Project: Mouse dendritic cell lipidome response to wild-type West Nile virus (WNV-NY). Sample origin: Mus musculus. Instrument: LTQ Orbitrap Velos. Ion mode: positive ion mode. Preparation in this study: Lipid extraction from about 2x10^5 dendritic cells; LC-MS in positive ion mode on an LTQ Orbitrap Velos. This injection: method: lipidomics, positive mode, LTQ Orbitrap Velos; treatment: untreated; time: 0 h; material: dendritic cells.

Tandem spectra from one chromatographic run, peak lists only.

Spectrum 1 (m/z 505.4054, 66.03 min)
* 109.1143 -> 41
* 433.5144 -> 61
* 449.4574 -> 90
* 455.5218 -> 149
* 459.5010 -> 43
* 469.4937 -> 175
* 486.5228 -> 85
* 487.5264 -> 999
* 488.4666 -> 682

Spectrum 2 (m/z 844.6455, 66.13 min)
* 182.1670 -> 46
* 182.1920 -> 999
* 184.0749 -> 191
* 323.3504 -> 43
* 495.2487 -> 121
* 551.3067 -> 52
* 732.2711 -> 97
* 749.0686 -> 40
* 783.0076 -> 43
* 788.3438 -> 291

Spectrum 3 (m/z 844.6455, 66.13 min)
* 182.1443 -> 999
* 639.4279 -> 55
* 732.4675 -> 40
* 787.4396 -> 81
* 788.4648 -> 539
* 789.4288 -> 186
* 826.0050 -> 62
* 826.9301 -> 120

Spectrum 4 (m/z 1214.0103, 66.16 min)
* 390.2883 -> 49
* 550.5953 -> 77
* 551.5838 -> 999
* 552.4872 -> 93
* 599.4773 -> 68
* 738.6423 -> 43
* 777.7445 -> 43
* 824.5085 -> 59
* 825.6677 -> 49
* 830.5721 -> 42
* 905.8152 -> 45
* 992.7451 -> 50
* 1007.8918 -> 74
* 1142.8894 -> 62
* 1158.7286 -> 42
* 1179.1506 -> 123
* 1195.2759 -> 70
* 1196.1841 -> 144
* 1197.2639 -> 70

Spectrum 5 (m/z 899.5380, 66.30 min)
* 134.0063 -> 51
* 145.8893 -> 52
* 151.1490 -> 47
* 165.1756 -> 47
* 228.0976 -> 52
* 267.2000 -> 51
* 274.1208 -> 54
* 327.0764 -> 270
* 385.1541 -> 57
* 393.0922 -> 53
* 618.1885 -> 53
* 626.5555 -> 54
* 731.2678 -> 106
* 787.3359 -> 191
* 843.4017 -> 999

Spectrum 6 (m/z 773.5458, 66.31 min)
* 184.0751 -> 720
* 185.0788 -> 104
* 328.3241 -> 999
* 521.2655 -> 41
* 773.5511 -> 81

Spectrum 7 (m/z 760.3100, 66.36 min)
* 184.0752 -> 912
* 314.3085 -> 407
* 760.3094 -> 999

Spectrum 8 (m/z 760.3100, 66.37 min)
* 184.0445 -> 999
* 314.3219 -> 555
* 508.1198 -> 157

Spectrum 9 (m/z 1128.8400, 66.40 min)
* 311.2910 -> 202
* 429.1934 -> 105
* 465.5039 -> 287
* 466.5683 -> 999
* 551.5751 -> 184
* 579.4235 -> 96
* 607.6202 -> 136
* 663.7169 -> 115
* 710.5826 -> 97
* 822.7139 -> 88
* 833.1256 -> 113
* 1021.2711 -> 97
* 1045.7195 -> 92
* 1052.0487 -> 101
* 1068.9087 -> 92
* 1070.0103 -> 148
* 1071.3522 -> 105
* 1073.6621 -> 98
* 1083.8674 -> 114
* 1085.0363 -> 157
* 1093.5909 -> 156
* 1111.0437 -> 330

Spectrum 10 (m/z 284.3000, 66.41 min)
* 143.1345 -> 50
* 150.1956 -> 47
* 158.1788 -> 92
* 248.2769 -> 222
* 249.2340 -> 505
* 256.3236 -> 113
* 266.2708 -> 383
* 267.2995 -> 999

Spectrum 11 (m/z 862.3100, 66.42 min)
* 314.3091 -> 554
* 315.3121 -> 999
* 316.3156 -> 192
* 862.3115 -> 487

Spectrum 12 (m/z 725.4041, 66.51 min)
* 311.3112 -> 62
* 333.3334 -> 300
* 339.9970 -> 275
* 351.3568 -> 999
* 361.3688 -> 45
* 362.3580 -> 56
* 364.3336 -> 189
* 365.3469 -> 135
* 440.4920 -> 50
* 469.5144 -> 73
* 665.6307 -> 57
* 666.5576 -> 101
* 668.4241 -> 47
* 682.6122 -> 59
* 706.7329 -> 80
* 707.8464 -> 421
* 708.4895 -> 476

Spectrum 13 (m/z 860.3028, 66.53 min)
* 268.2897 -> 87
* 314.3112 -> 999
* 315.3076 -> 105
* 608.0834 -> 348
* 620.0748 -> 57
* 650.1356 -> 44

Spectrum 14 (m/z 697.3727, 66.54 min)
* 305.3366 -> 251
* 323.3103 -> 999
* 340.0262 -> 264
* 680.3306 -> 988

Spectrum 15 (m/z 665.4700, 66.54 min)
* 440.2115 -> 117
* 441.2155 -> 83
* 495.2686 -> 103
* 496.2741 -> 629
* 497.2777 -> 896
* 551.3373 -> 49
* 552.3378 -> 404
* 553.3408 -> 999
* 608.4018 -> 90
* 609.4039 -> 368

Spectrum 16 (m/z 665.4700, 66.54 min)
* 552.4557 -> 72
* 553.4232 -> 134
* 608.5344 -> 256
* 609.4639 -> 999

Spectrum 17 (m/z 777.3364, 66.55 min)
* 101.1223 -> 46
* 147.0258 -> 57
* 173.1369 -> 48
* 184.0751 -> 999
* 185.0786 -> 317
* 186.0800 -> 149
* 208.1283 -> 50
* 216.1941 -> 43
* 283.2654 -> 204
* 332.0562 -> 53
* 403.9966 -> 50
* 426.0978 -> 57
* 440.1879 -> 54
* 460.0006 -> 48
* 495.2467 -> 117
* 496.2452 -> 58
* 556.9612 -> 50
* 636.1900 -> 53

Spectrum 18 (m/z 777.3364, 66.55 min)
* 184.0699 -> 380
* 185.1169 -> 240
* 284.2923 -> 114
* 387.3762 -> 43
* 390.3772 -> 111
* 392.4073 -> 47
* 571.4235 -> 92
* 592.8432 -> 44
* 607.5521 -> 42
* 631.7469 -> 43
* 653.7086 -> 48
* 663.9091 -> 242
* 664.5988 -> 999
* 689.6691 -> 49
* 705.8003 -> 107
* 713.8857 -> 90
* 717.2887 -> 47
* 720.5402 -> 59
* 721.4297 -> 79
* 734.6790 -> 67
* 759.7747 -> 436
* 760.4579 -> 657

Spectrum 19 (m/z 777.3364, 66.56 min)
* 184.0872 -> 444
* 185.0931 -> 149
* 186.1361 -> 66
* 283.2353 -> 287
* 311.3752 -> 51
* 381.3568 -> 59
* 388.3110 -> 47
* 390.3029 -> 55
* 391.3966 -> 59
* 392.2267 -> 48
* 393.3222 -> 68
* 451.5031 -> 67
* 479.7864 -> 44
* 535.6172 -> 110
* 592.6292 -> 45
* 636.7261 -> 51
* 663.6318 -> 103
* 664.5779 -> 732
* 718.5793 -> 69
* 733.5929 -> 111
* 759.0746 -> 193
* 760.2329 -> 999

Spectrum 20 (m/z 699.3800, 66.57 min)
* 221.0990 -> 65
* 307.3810 -> 128
* 323.3572 -> 784
* 324.3850 -> 303
* 325.3742 -> 396
* 340.0864 -> 137
* 342.1643 -> 179
* 357.3617 -> 284
* 375.3383 -> 78
* 429.3506 -> 736
* 680.7707 -> 150
* 681.7412 -> 786
* 682.4276 -> 999

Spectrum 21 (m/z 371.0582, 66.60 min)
* 194.9824 -> 200
* 259.2680 -> 56
* 294.9850 -> 106
* 311.0094 -> 69
* 328.9913 -> 999
* 353.0065 -> 193
* 355.0550 -> 106

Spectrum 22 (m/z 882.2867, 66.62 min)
* 369.3055 -> 218
* 439.4469 -> 234
* 557.6080 -> 215
* 580.6556 -> 192
* 626.3124 -> 322
* 641.6169 -> 169
* 664.6287 -> 274
* 705.9921 -> 276
* 711.6082 -> 200
* 747.7620 -> 198
* 794.8459 -> 172
* 797.0946 -> 170
* 819.6940 -> 632
* 822.9078 -> 164
* 824.9956 -> 248
* 825.7729 -> 618
* 826.7324 -> 307
* 846.7233 -> 253
* 847.9382 -> 266
* 851.8391 -> 186
* 864.0011 -> 999
* 865.0150 -> 714

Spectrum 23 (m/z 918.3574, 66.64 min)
* 270.2227 -> 303
* 310.2764 -> 274
* 382.2338 -> 999
* 548.6461 -> 131
* 576.7662 -> 152
* 637.4072 -> 475
* 644.5426 -> 361
* 654.5764 -> 166
* 700.6024 -> 742
* 712.5675 -> 168
* 756.7144 -> 135
* 793.9596 -> 139
* 805.5773 -> 211
* 823.8502 -> 169
* 841.6537 -> 157
* 853.5057 -> 315
* 862.5941 -> 510
* 874.1689 -> 133
* 881.8407 -> 130
* 882.8329 -> 170
* 883.6005 -> 136
* 900.5259 -> 673

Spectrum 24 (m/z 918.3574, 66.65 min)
* 270.1545 -> 422
* 309.6702 -> 140
* 382.2518 -> 999
* 468.6866 -> 98
* 482.4795 -> 117
* 502.7630 -> 95
* 548.4766 -> 105
* 585.6826 -> 101
* 588.5730 -> 108
* 634.6870 -> 144
* 644.5759 -> 320
* 700.6097 -> 655
* 712.6470 -> 152
* 813.9429 -> 102
* 816.9640 -> 100
* 859.9672 -> 94
* 861.6508 -> 123
* 862.8450 -> 260
* 883.8712 -> 145
* 899.9493 -> 363
* 900.9431 -> 488
* 901.6907 -> 264

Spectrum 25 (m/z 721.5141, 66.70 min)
* 171.1169 -> 59
* 184.1295 -> 999
* 185.1851 -> 199
* 269.2373 -> 109
* 371.0484 -> 278
* 397.3649 -> 403
* 451.5050 -> 119
* 479.6907 -> 123
* 549.6472 -> 68
* 565.3364 -> 73
* 580.6238 -> 287
* 592.4032 -> 63
* 595.4896 -> 59
* 597.7441 -> 58
* 661.6708 -> 73
* 664.6694 -> 70
* 665.7283 -> 91
* 685.4354 -> 66
* 702.9878 -> 113
* 703.7933 -> 311
* 704.6244 -> 62
* 712.6350 -> 64

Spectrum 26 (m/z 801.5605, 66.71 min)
* 184.0436 -> 325
* 185.0889 -> 52
* 203.0938 -> 61
* 219.1049 -> 999
* 728.6061 -> 97
* 782.9075 -> 100
* 783.8651 -> 185
* 784.5800 -> 277

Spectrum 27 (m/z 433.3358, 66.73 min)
* 85.1053 -> 519
* 99.1033 -> 221
* 127.0896 -> 627
* 141.0751 -> 779
* 148.9572 -> 301
* 171.1761 -> 45
* 208.9908 -> 50
* 210.9560 -> 59
* 275.1572 -> 999
* 279.1611 -> 134
* 288.1311 -> 75
* 289.1627 -> 960
* 293.2453 -> 297
* 307.2475 -> 372
* 320.9718 -> 361
* 322.9590 -> 231
* 377.2162 -> 432
* 378.2133 -> 46
* 398.3999 -> 72
* 414.7569 -> 64
* 415.4447 -> 448
* 416.4606 -> 199

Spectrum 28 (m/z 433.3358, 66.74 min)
* 85.0717 -> 470
* 127.1050 -> 634
* 141.0471 -> 700
* 149.0158 -> 260
* 171.1559 -> 59
* 210.8978 -> 77
* 244.9888 -> 44
* 275.1093 -> 999
* 279.1595 -> 52
* 289.0675 -> 955
* 293.2372 -> 260
* 307.1736 -> 326
* 318.9705 -> 83
* 320.8964 -> 475
* 322.8723 -> 318
* 377.1180 -> 413
* 377.9358 -> 42
* 398.3366 -> 49
* 414.3927 -> 41
* 415.4265 -> 377
* 416.3234 -> 202

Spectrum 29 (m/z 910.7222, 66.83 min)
* 282.2710 -> 343
* 404.7958 -> 273
* 437.3423 -> 252
* 451.5198 -> 455
* 476.7895 -> 244
* 507.5114 -> 233
* 657.4534 -> 248
* 735.7711 -> 444
* 763.9188 -> 409
* 782.9771 -> 357
* 790.6136 -> 343
* 836.6774 -> 259
* 847.8282 -> 876
* 851.3563 -> 426
* 852.7946 -> 239
* 854.0339 -> 388
* 863.6038 -> 248
* 875.0306 -> 487
* 875.8612 -> 479
* 883.9395 -> 239
* 893.0175 -> 999
* 894.3384 -> 260

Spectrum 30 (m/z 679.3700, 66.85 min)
* 184.1366 -> 84
* 309.3245 -> 136
* 325.3439 -> 142
* 409.4465 -> 746
* 423.4456 -> 61
* 437.3918 -> 58
* 451.7294 -> 60
* 489.4138 -> 64
* 507.6123 -> 86
* 535.6790 -> 115
* 567.6831 -> 58
* 607.7698 -> 98
* 609.5530 -> 111
* 618.6982 -> 60
* 621.5889 -> 67
* 623.6523 -> 295
* 634.9315 -> 72
* 637.6548 -> 73
* 651.6780 -> 63
* 660.7773 -> 222
* 661.7108 -> 999
* 662.5668 -> 791
